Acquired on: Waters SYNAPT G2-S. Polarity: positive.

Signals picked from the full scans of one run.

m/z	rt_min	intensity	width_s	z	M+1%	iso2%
220.108	1.45	2.0e3	5	-	-	-
202.087	1.45	1.5e3	4	-	-	-
147.077	1.45	6.5e2	7	-	-	-
292.118	1.47	8.2e3	3	-	-	-
160.042	1.47	8.2e3	3	-	-	-
244.118	1.47	8.1e3	7	-	-	-
156.102	1.47	7.4e3	4	-	-	-
328.139	1.47	6.2e3	4	-	-	-
190.087	1.47	6.0e3	6	-	-	-
385.117	1.47	5.5e3	4	-	-	-
204.068	1.47	4.3e3	4	-	-	-
221.129	1.47	4.3e3	8	-	-	-
178.086	1.47	4.3e3	5	-	-	-
264.123	1.47	3.9e3	6	-	-	-
322.176	1.47	3.4e3	8	-	-	-
114.066	1.47	2.8e3	12	-	-	-
279.095	1.47	2.4e3	17	-	-	-
312.158	1.47	2.4e3	11	-	-	-
214.107	1.47	2.3e3	7	-	-	-
200.092	1.47	2.1e3	13	-	-	-
232.154	1.47	2.0e3	6	-	-	-
182.044	1.47	1.8e3	8	-	-	-
261.088	1.47	1.8e3	11	-	-	-
418.170	1.47	1.6e3	6	-	-	-
356.133	1.47	1.4e3	7	-	-	-
212.103	1.47	1.2e3	7	-	-	-
334.159	1.47	1.1e3	5	-	-	-
260.095	1.47	9.7e2	8	-	-	-
271.129	1.48	7.2e3	6	-	-	-
209.092	1.48	6.7e3	6	-	-	-
194.117	1.48	6.4e3	3	-	-	-
323.159	1.48	6.0e3	5	-	-	-
164.071	1.48	5.1e3	4	-	-	-
180.067	1.48	3.6e3	4	-	-	-
139.039	1.48	2.5e3	9	-	-	-
100.076	1.48	1.8e3	5	-	-	-
357.213	1.48	1.6e3	10	-	-	-
175.086	1.48	1.5e3	6	-	-	-
165.066	1.48	8.2e2	4	-	-	-
225.123	1.50	8.1e3	5	-	-	-
375.223	1.50	8.0e3	4	-	-	-
196.097	1.50	7.9e3	4	-	-	-
309.143	1.50	7.1e3	6	-	-	-
165.054	1.50	5.8e3	7	-	-	-
112.076	1.50	5.5e3	4	-	-	-
183.066	1.50	5.4e3	5	-	-	-
126.055	1.50	5.2e3	9	-	-	-
124.075	1.50	4.7e3	4	-	-	-
256.118	1.50	3.9e3	7	-	-	-
257.149	1.50	3.9e3	5	-	-	-
199.144	1.50	3.4e3	4	-	-	-
122.025	1.50	2.8e3	4	-	-	-
353.136	1.50	2.0e3	11	-	-	-
298.176	1.50	1.9e3	7	-	-	-
179.118	1.50	1.4e3	23	-	-	-
317.129	1.50	1.3e3	7	-	-	-
136.076	1.52	7.9e3	4	-	-	-
183.076	1.52	7.5e3	4	-	-	-
304.165	1.52	7.3e3	4	-	-	-
294.058	1.52	6.4e3	3	-	-	-
340.186	1.52	6.1e3	4	-	-	-
313.139	1.52	4.3e3	7	-	-	-
326.171	1.52	3.8e3	6	-	-	-
301.139	1.52	3.7e3	4	-	-	-
272.124	1.52	3.4e3	4	-	-	-
262.107	1.52	3.1e3	3	-	-	-
294.181	1.52	2.8e3	10	-	-	-
138.091	1.52	2.7e3	7	-	-	-
224.091	1.52	2.6e3	7	-	-	-
237.124	1.52	2.5e3	8	-	-	-
218.082	1.52	2.2e3	7	-	-	-
240.087	1.52	2.2e3	5	-	-	-
137.071	1.52	2.0e3	5	-	-	-
232.118	1.52	2.0e3	3	-	-	-
324.156	1.52	1.6e3	10	-	-	-
336.108	1.52	1.6e3	8	-	-	-
381.168	1.52	8.9e2	5	-	-	-
336.155	1.53	7.0e3	4	-	-	-
170.081	1.53	5.5e3	6	-	-	-
154.086	1.53	5.3e3	4	-	-	-
184.108	1.53	5.2e3	7	-	-	-
307.165	1.53	5.1e3	3	-	-	-
295.127	1.53	4.7e3	6	-	-	-
393.169	1.53	4.6e3	3	-	-	-
282.181	1.53	3.5e3	5	-	-	-
307.129	1.53	2.7e3	12	-	-	-
194.081	1.53	2.1e3	19	-	-	-
239.104	1.53	2.1e3	6	-	-	-
293.149	1.53	2.0e3	7	-	-	-
264.087	1.53	1.5e3	14	-	-	-
216.123	1.53	1.5e3	7	-	-	-
181.050	1.53	1.5e3	7	-	-	-
268.080	1.53	1.4e3	6	-	-	-
265.118	1.53	1.4e3	6	-	-	-
134.097	1.53	1.0e3	5	-	-	-
242.150	1.53	7.8e2	4	-	-	-
248.095	1.55	5.8e3	4	-	-	-
151.086	1.55	5.3e3	5	-	-	-
175.122	1.55	4.4e3	4	-	-	-
364.138	1.55	4.4e3	3	-	-	-
207.113	1.55	3.2e3	8	-	-	-
148.112	1.55	2.2e3	4	-	-	-
139.087	1.55	2.0e3	7	-	-	-
331.149	1.55	1.9e3	8	-	-	-
294.134	1.55	1.5e3	6	-	-	-
173.129	1.55	1.4e3	9	-	-	-
135.044	1.55	1.2e3	11	-	-	-
197.092	1.57	6.8e3	7	-	-	-
179.081	1.57	5.1e3	3	-	-	-
152.107	1.57	4.4e3	5	-	-	-
315.155	1.57	4.2e3	4	-	-	-
327.166	1.57	3.7e3	4	-	-	-
263.138	1.57	3.5e3	4	-	-	-
292.166	1.57	3.2e3	5	-	-	-
149.070	1.57	2.7e3	4	-	-	-
266.103	1.57	2.2e3	10	-	-	-
227.091	1.57	2.2e3	5	-	-	-
218.046	1.57	1.7e3	5	-	-	-
166.050	1.57	1.1e3	5	-	-	-
278.106	1.57	9.3e2	8	-	-	-
245.150	1.59	6.7e3	4	-	-	-
176.071	1.59	3.6e3	4	-	-	-
349.139	1.59	3.2e3	5	-	-	-
282.098	1.59	3.0e3	9	-	-	-
176.107	1.59	2.6e3	6	-	-	-
269.112	1.59	2.3e3	8	-	-	-
196.060	1.59	2.2e3	3	-	-	-
222.112	1.59	2.1e3	13	-	-	-
333.147	1.59	2.0e3	8	-	-	-
296.196	1.59	1.8e3	10	-	-	-
155.107	1.59	1.6e3	9	-	-	-
351.158	1.59	1.4e3	12	-	-	-
439.171	1.59	1.3e3	12	-	-	-
326.207	1.59	1.0e3	9	-	-	-
439.083	1.59	1.0e3	4	-	-	-
276.126	1.59	7.8e2	12	-	-	-
269.149	1.60	7.2e3	13	-	-	-
208.061	1.60	6.3e3	8	-	-	-
240.135	1.60	3.7e3	12	-	-	-
186.112	1.60	3.7e3	7	-	-	-
224.128	1.60	3.2e3	5	-	-	-
174.058	1.60	3.0e3	5	-	-	-
173.082	1.60	2.8e3	4	-	-	-
277.155	1.60	2.7e3	7	-	-	-
223.144	1.60	2.4e3	8	-	-	-
306.145	1.60	2.2e3	18	-	-	-
193.133	1.60	2.2e3	7	-	-	-
206.082	1.60	2.2e3	9	-	-	-
164.107	1.60	2.1e3	6	-	-	-
195.065	1.60	1.6e3	20	-	-	-
335.168	1.60	1.6e3	7	-	-	-
178.122	1.60	1.6e3	6	-	-	-
169.097	1.60	1.2e3	9	-	-	-
228.123	1.60	1.2e3	7	-	-	-
132.102	1.62	7.8e3	6	-	-	-
286.139	1.62	7.7e3	6	-	-	-
206.117	1.62	6.5e3	5	-	-	-
179.070	1.62	5.0e3	7	-	-	-
205.097	1.62	4.4e3	6	-	-	-
261.144	1.62	4.2e3	6	-	-	-
310.176	1.62	3.3e3	7	-	-	-
237.123	1.62	3.2e3	7	-	-	-
268.129	1.62	2.9e3	5	-	-	-
165.092	1.62	2.7e3	7	-	-	-
408.187	1.62	2.2e3	5	-	-	-
339.068	1.62	1.9e3	9	-	-	-
293.113	1.62	1.8e3	6	-	-	-
251.102	1.62	1.3e3	11	-	-	-
325.176	1.62	1.3e3	14	-	-	-
341.172	1.62	1.1e3	18	-	-	-
321.144	1.62	9.6e2	16	-	-	-
341.134	1.62	9.6e2	10	-	-	-
151.039	1.65	6.9e3	4	-	-	-
313.140	1.65	5.6e3	5	-	-	-
207.065	1.65	5.1e3	5	-	-	-
318.166	1.65	4.8e3	4	-	-	-
213.123	1.65	4.5e3	6	-	-	-
226.069	1.65	4.3e3	5	-	-	-
163.040	1.65	4.3e3	8	-	-	-
366.113	1.65	3.4e3	6	-	-	-
422.202	1.65	3.2e3	4	-	-	-
295.165	1.65	3.1e3	13	-	-	-
277.118	1.65	3.1e3	13	1	18	-
301.175	1.65	2.5e3	6	-	-	-
225.076	1.65	2.3e3	6	-	-	-
219.113	1.65	2.1e3	11	-	-	-
187.109	1.65	1.8e3	7	-	-	-
174.091	1.65	1.7e3	10	-	-	-
202.087	1.65	1.6e3	5	-	-	-
230.103	1.65	1.5e3	7	-	-	-
357.167	1.65	1.5e3	9	-	-	-
145.029	1.65	1.4e3	5	-	-	-
391.206	1.65	1.1e3	7	-	-	-
300.156	1.65	1.0e3	12	-	-	-
156.102	1.67	6.5e3	6	-	-	-
457.111	1.67	5.5e3	3	-	-	-
327.090	1.67	4.6e3	5	-	-	-
155.070	1.67	4.4e3	6	-	-	-
287.160	1.67	4.2e3	5	-	-	-
134.060	1.67	3.5e3	8	-	-	-
